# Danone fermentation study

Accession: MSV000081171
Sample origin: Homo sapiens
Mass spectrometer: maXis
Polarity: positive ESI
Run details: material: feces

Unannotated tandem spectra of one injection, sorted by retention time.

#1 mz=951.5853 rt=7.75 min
97.062	2
126.004	2
137.131	2
139.114	2
149.064	2
159.052	2
229.183	2
292.172	2
321.147	1
354.826	1
357.265	2
371.160	2
401.286	2
459.050	2
459.341	3
483.377	2
484.402	2
489.330	2
523.364	3
533.367	2
548.376	2
592.418	2
609.323	2
610.323	2
635.332	2
643.353	2
679.350	2
701.229	2
851.573	2
859.500	2
891.579	2
948.548	3
948.633	2
948.728	2
949.667	3
951.580	100

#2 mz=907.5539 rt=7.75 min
76.935	2
107.089	2
124.998	1
187.111	2
212.995	3
228.125	2
265.160	2
313.238	4
337.095	2
357.266	2
365.002	2
381.105	2
381.300	3
465.281	2
483.268	2
489.343	1
516.351	2
533.371	4
551.312	2
593.344	2
614.351	1
636.341	2
648.512	1
669.366	2
709.021	1
818.517	2
836.424	2
863.558	2
903.520	2
903.627	2
904.463	2
904.966	3
905.489	2
905.594	2
905.658	2
907.550	100

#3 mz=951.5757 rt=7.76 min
79.056	2
124.941	2
136.110	2
141.161	2
153.124	2
169.018	2
175.153	2
182.128	2
196.996	2
235.113	2
273.923	2
309.204	2
311.008	2
320.147	2
324.000	2
357.262	1
396.730	2
401.297	2
461.208	2
465.248	2
483.386	2
489.336	3
494.351	2
509.419	2
523.354	2
533.361	3
613.990	2
626.630	3
767.513	2
799.592	2
880.273	2
944.065	2
948.091	2
948.338	2
949.595	2
951.578	100

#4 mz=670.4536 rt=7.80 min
117.094	6
153.094	3
157.123	5
175.132	4
177.140	3
186.125	6
204.150	3
215.142	6
244.173	5
273.184	5
302.210	4
302.689	3
311.296	3
325.198	5
331.190	3
365.139	8
366.139	6
409.125	3
429.282	4
430.251	3
443.339	3
619.414	3
652.441	3
659.468	6
660.936	3
663.758	3
663.922	4
667.514	35
667.975	9
668.511	16
668.592	3
668.643	5
670.458	100

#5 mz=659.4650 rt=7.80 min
99.078	27
117.091	100
157.122	15
175.131	28
176.139	21
177.124	11
186.126	70
193.078	11
215.146	21
229.217	10
233.174	25
244.165	24
256.155	12
273.190	17
277.073	14
293.226	12
294.252	10
331.210	11
383.164	11
389.252	12
391.197	14
396.237	10
407.305	11
455.423	9
505.326	12
643.459	20
648.930	13
651.911	10
656.422	18
656.917	12
656.949	13
657.458	16
657.510	12

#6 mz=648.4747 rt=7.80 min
87.043	6
99.079	6
102.072	5
115.073	11
117.090	42
118.099	6
137.104	5
151.150	5
166.130	6
175.133	25
204.161	7
233.171	14
252.129	5
252.156	5
254.142	5
262.193	5
290.183	4
291.224	11
312.100	4
337.029	5
337.106	100
337.240	4
338.065	4
338.111	6
349.269	7
357.237	6
430.241	7
597.353	4
630.922	4
638.925	6
642.163	5
642.933	6
645.439	9
645.474	16
645.897	4
646.458	6

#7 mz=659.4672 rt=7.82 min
81.029	16
85.100	17
117.090	100
118.093	20
125.098	13
135.099	16
157.103	24
175.132	60
186.123	98
206.138	17
215.146	68
233.170	24
244.139	17
244.166	61
291.226	28
298.250	13
331.224	19
337.099	12
349.260	21
445.280	12
450.781	14
563.378	13
597.340	12
621.402	15
621.435	12
643.457	24
648.397	14
648.913	14
656.430	17
656.944	12
657.391	16
657.434	13
657.469	29
657.519	13

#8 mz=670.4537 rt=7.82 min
81.033	2
117.092	8
118.092	3
175.134	5
186.125	4
215.146	4
254.969	3
273.187	4
277.145	4
302.713	2
312.295	3
315.096	2
331.203	3
331.232	3
337.252	2
357.263	3
363.115	2
365.143	7
366.136	3
371.246	4
621.417	2
659.471	3
659.966	6
661.450	3
663.401	3
663.914	4
667.398	4
667.515	23
667.982	12
668.510	12
668.877	2
670.461	100

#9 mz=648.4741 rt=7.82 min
89.056	5
99.077	8
101.097	8
108.084	10
115.073	10
117.090	54
146.111	9
159.140	7
166.125	10
175.134	43
199.041	7
204.156	13
233.174	27
249.171	6
262.197	7
279.229	7
291.191	10
291.218	13
337.103	100
338.105	12
342.772	6
349.268	20
350.273	6
367.269	8
422.723	5
437.226	6
494.379	5
498.222	5
571.308	5
641.896	6
645.375	12
645.451	10
645.483	14
646.416	5
646.459	7
646.503	5

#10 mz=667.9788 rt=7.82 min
99.080	7
108.086	6
117.092	26
175.128	9
186.126	8
199.132	7
215.150	20
242.151	7
244.167	10
273.193	8
311.299	9
331.730	6
357.260	8
365.136	13
389.264	8
401.293	15
402.302	7
437.215	7
446.270	7
446.316	7
524.558	6
569.130	6
601.919	7
651.383	6
659.484	11
659.961	20
660.936	7
663.443	6
665.439	100
666.341	8
666.443	43
667.977	42

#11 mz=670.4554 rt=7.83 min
77.074	2
81.028	2
89.060	3
117.089	4
161.029	2
173.117	2
175.129	2
177.107	2
186.121	4
189.114	2
190.085	2
215.145	7
221.143	2
233.175	3
244.165	5
255.158	2
265.077	2
273.185	2
302.205	2
331.220	2
365.135	6
505.329	3
509.839	2
622.417	2
659.964	3
661.456	2
664.964	2
667.386	4
667.447	6
667.509	12
667.974	9
668.464	5
668.491	6
668.521	7
670.458	100

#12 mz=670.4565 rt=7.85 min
99.079	4
117.090	5
118.094	2
121.101	3
147.115	3
175.128	2
186.124	5
206.138	2
229.145	2
233.176	4
244.169	7
273.187	3
302.716	2
311.296	4
318.135	2
320.182	2
331.229	5
331.341	2
365.138	5
445.286	2
447.289	3
483.130	2
505.351	4
563.375	3
650.555	2
659.459	2
659.967	2
667.396	2
667.470	4
667.516	10
667.976	8
668.502	11
670.457	100

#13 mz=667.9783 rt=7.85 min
81.032	7
99.081	6
100.082	5
115.073	4
117.090	27
175.132	14
186.123	9
215.151	7
233.179	13
244.166	13
273.194	9
274.206	5
279.063	7
302.212	6
313.233	10
323.089	10
325.206	5
357.261	19
365.107	4
389.259	5
401.285	12
417.909	5
418.796	4
447.302	10
505.363	5
506.333	5
621.420	6
656.974	6
659.462	7
659.972	6
664.386	5
664.458	8
665.347	6
665.439	100
666.442	31
667.985	18

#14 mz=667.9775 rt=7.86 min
115.075	15
117.089	36
157.104	12
175.134	10
186.125	8
215.145	13
233.177	26
244.168	9
273.185	19
302.203	10
302.708	8
325.199	18
331.212	9
339.253	9
340.242	11
357.263	9
365.140	7
387.236	10
389.258	14
401.282	11
419.219	8
437.236	7
447.290	23
505.333	9
525.485	7
603.487	7
652.789	7
659.466	14
659.964	12
664.980	6
665.439	100
665.560	7
665.613	12
666.434	47
667.980	45

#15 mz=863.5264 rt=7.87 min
119.082	1
122.065	2
155.016	2
155.104	3
219.136	1
229.215	2
247.062	1
276.085	2
286.232	1
301.107	1
337.105	3
357.262	4
365.121	2
401.289	3
427.302	2
445.325	1
459.214	2
489.344	2
534.337	2
548.318	2
551.319	2
561.859	2
578.374	2
591.266	1
644.399	1
662.141	1
662.907	1
681.284	2
716.443	1
859.529	1
859.588	3
860.594	4
860.899	1
861.473	2
861.563	5
863.525	100

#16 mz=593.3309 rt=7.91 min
85.098	3
99.113	3
111.118	3
113.046	3
123.041	3
135.119	3
139.112	4
149.053	4
173.125	4
186.144	3
205.122	3
211.031	4
245.187	3
250.247	3
257.020	6
279.221	4
310.309	15
311.312	3
324.293	4
332.249	3
351.052	3
393.233	3
396.206	3
409.292	4
481.216	4
482.212	5
491.269	3
521.253	3
537.272	13
538.270	3
539.266	4
541.261	4
590.407	4
591.322	3
591.389	14
593.329	100

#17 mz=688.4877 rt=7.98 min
85.098	19
115.073	45
117.093	100
123.010	22
135.098	27
151.003	25
157.118	24
169.014	43
173.114	24
175.133	79
186.131	34
197.009	52
233.178	36
244.164	37
270.708	25
273.164	21
275.087	19
284.042	20
302.203	37
389.254	19
407.792	20
423.173	20
441.208	42
447.325	27
479.264	23
480.271	45
487.332	25
497.269	23
533.716	21
621.409	19
633.292	27
685.471	42
685.547	23
685.894	23
686.429	22
688.495	42

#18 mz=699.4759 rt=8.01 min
81.068	2
117.090	8
175.133	4
186.125	4
215.144	4
233.177	5
250.151	2
271.144	4
302.206	3
331.214	2
402.243	2
429.279	2
443.325	2
460.335	2
531.687	2
540.455	2
622.435	4
622.540	2
679.466	2
680.464	2
687.506	2
688.511	2
696.477	2
696.650	2
696.999	18
697.502	14
697.664	2
699.478	100

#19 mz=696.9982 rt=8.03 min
115.074	30
117.069	16
117.089	43
117.108	18
157.100	20
175.107	17
175.134	16
186.124	20
197.115	19
215.154	54
221.015	14
244.165	52
273.188	62
291.210	26
292.218	16
302.211	42
337.098	30
389.253	45
389.777	14
505.335	28
621.410	14
622.400	14
679.452	39
688.482	28
693.471	14
694.479	17
695.028	18
695.377	16
695.488	16
697.003	100

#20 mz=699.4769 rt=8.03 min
81.033	2
99.081	1
101.094	1
117.090	8
118.094	2
135.103	2
175.132	6
186.125	5
215.144	4
244.167	2
273.191	2
302.205	2
302.714	1
303.075	1
313.200	2
331.231	3
331.731	2
365.130	2
389.249	2
445.275	3
447.290	2
487.334	2
505.342	2
563.377	2
688.479	2
689.488	2
696.461	1
696.535	2
696.995	9
697.503	9
699.480	100

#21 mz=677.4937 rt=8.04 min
79.065	8
87.042	7
99.078	8
100.086	15
108.086	23
117.090	70
118.096	15
137.106	23
145.069	8
157.123	10
164.929	7
166.128	12
175.133	100
176.138	8
195.149	7
204.154	67
213.158	8
232.164	7
233.174	24
251.181	14
262.195	26
271.208	9
291.219	34
337.105	70
338.107	8
365.136	82
366.150	11
407.301	10
415.311	8
481.321	7
582.436	8
592.410	8
599.112	7
619.969	7
632.403	11
674.504	9

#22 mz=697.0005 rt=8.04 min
81.031	13
99.080	16
115.072	13
117.090	39
157.112	17
175.132	49
186.126	16
215.144	42
233.172	28
244.168	23
273.185	34
302.211	22
311.292	28
312.304	14
331.226	19
337.104	21
360.252	15
367.312	11
389.246	24
443.379	11
447.300	33
509.264	12
621.379	13
688.497	28
688.984	15
693.481	20
693.945	17
694.523	17
695.417	11
696.998	100

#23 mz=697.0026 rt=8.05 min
99.079	26
117.091	36
154.053	16
175.135	48
186.126	31
215.139	21
233.175	43
244.160	26
251.185	16
273.185	49
302.204	39
310.297	18
311.293	42
313.192	17
389.253	29
391.256	16
505.333	60
563.381	33
590.929	17
621.419	34
659.483	16
679.451	17
686.019	16
688.493	26
688.995	26
689.494	23
693.467	16
694.526	31
695.038	16
696.997	100

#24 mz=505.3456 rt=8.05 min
91.033	9
109.061	8
121.029	6
133.092	6
148.089	9
175.138	5
181.049	5
184.117	9
189.171	5
197.046	5
199.138	8
235.056	6
278.134	7
287.236	8
309.832	5
333.294	5
337.213	10
367.195	9
375.179	5
399.244	7
404.317	6
445.331	5
463.339	5
465.325	5
480.173	5
488.331	7
489.424	5
498.764	6
501.355	5
502.377	5
502.873	9
503.146	6
503.297	16
503.329	17
503.368	24
505.348	100

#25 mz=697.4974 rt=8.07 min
81.030	25
87.040	42
99.084	25
175.131	72
206.144	21
215.148	70
233.177	45
244.168	57
255.157	32
273.156	27
273.186	73
302.207	24
311.295	75
313.193	26
389.244	26
389.268	40
447.291	57
505.351	67
563.372	90
619.421	20
626.917	22
679.449	26
694.489	24
694.537	35
695.031	22
695.482	25
695.519	33
695.993	32
697.505	100

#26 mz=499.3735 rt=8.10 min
101.071	3
111.081	4
138.136	2
139.069	2
183.119	2
185.147	3
192.115	2
193.120	2
196.105	3
212.171	2
235.204	2
253.140	2
269.245	3
277.143	2
283.131	3
294.955	3
341.283	2
350.403	4
353.782	2
372.843	3
386.310	2
392.999	3
403.307	3
405.352	3
425.227	3
438.344	2
447.378	2
465.348	2
465.403	2
480.240	3
496.330	4
497.222	2
497.283	2
497.344	5
497.516	6
499.375	100

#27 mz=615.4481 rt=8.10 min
85.100	5
91.056	4
124.085	3
144.070	3
149.134	4
164.928	3
202.094	4
204.085	7
207.026	5
208.123	4
210.115	3
210.144	4
212.077	4
217.166	6
281.178	4
287.145	3
294.227	5
301.719	5
309.213	4
355.068	8
357.090	4
372.100	9
397.386	15
409.315	4
424.681	4
438.161	4
456.326	4
595.387	4
595.422	5
599.427	4
600.430	7
612.413	8
612.456	4
613.431	7
613.468	7
615.443	100

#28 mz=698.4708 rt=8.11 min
99.008	4
99.080	6
115.074	6
117.091	7
157.123	9
186.118	4
243.154	5
259.173	5
281.274	4
302.168	4
313.198	5
321.058	4
330.723	5
359.236	4
366.145	5
369.255	4
387.238	4
403.244	4
413.352	6
423.141	5
447.293	6
448.305	5
505.326	8
603.396	4
621.417	5
679.446	12
681.164	5
685.552	5
688.987	5
694.477	4
695.451	12
695.998	15
696.482	4
698.472	100

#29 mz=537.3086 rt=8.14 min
99.080	5
111.080	6
117.092	4
146.082	5
146.977	5
155.106	6
166.931	5
173.087	5
202.109	4
203.176	4
207.184	6
216.064	6
222.084	7
237.148	5
281.295	10
282.281	22
284.292	9
285.018	7
291.230	6
299.312	5
300.284	5
307.168	5
311.288	7
312.301	5
325.214	5
337.103	5
372.055	5
388.329	6
442.891	5
459.914	6
500.398	5
513.460	5
515.479	6
534.385	12
534.508	6
537.310	100

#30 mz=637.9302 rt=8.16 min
87.042	100
111.046	10
127.080	12
195.109	11
203.122	15
211.119	10
215.160	12
244.973	11
249.218	11
258.165	15
273.199	12
283.259	26
285.273	12
294.182	19
325.200	28
371.273	12
411.320	13
421.359	15
503.386	15
599.022	11
604.844	14
617.400	24
627.404	18
634.436	12
635.151	11
635.362	25
635.415	33
635.455	22
635.490	20
636.420	17
637.935	33
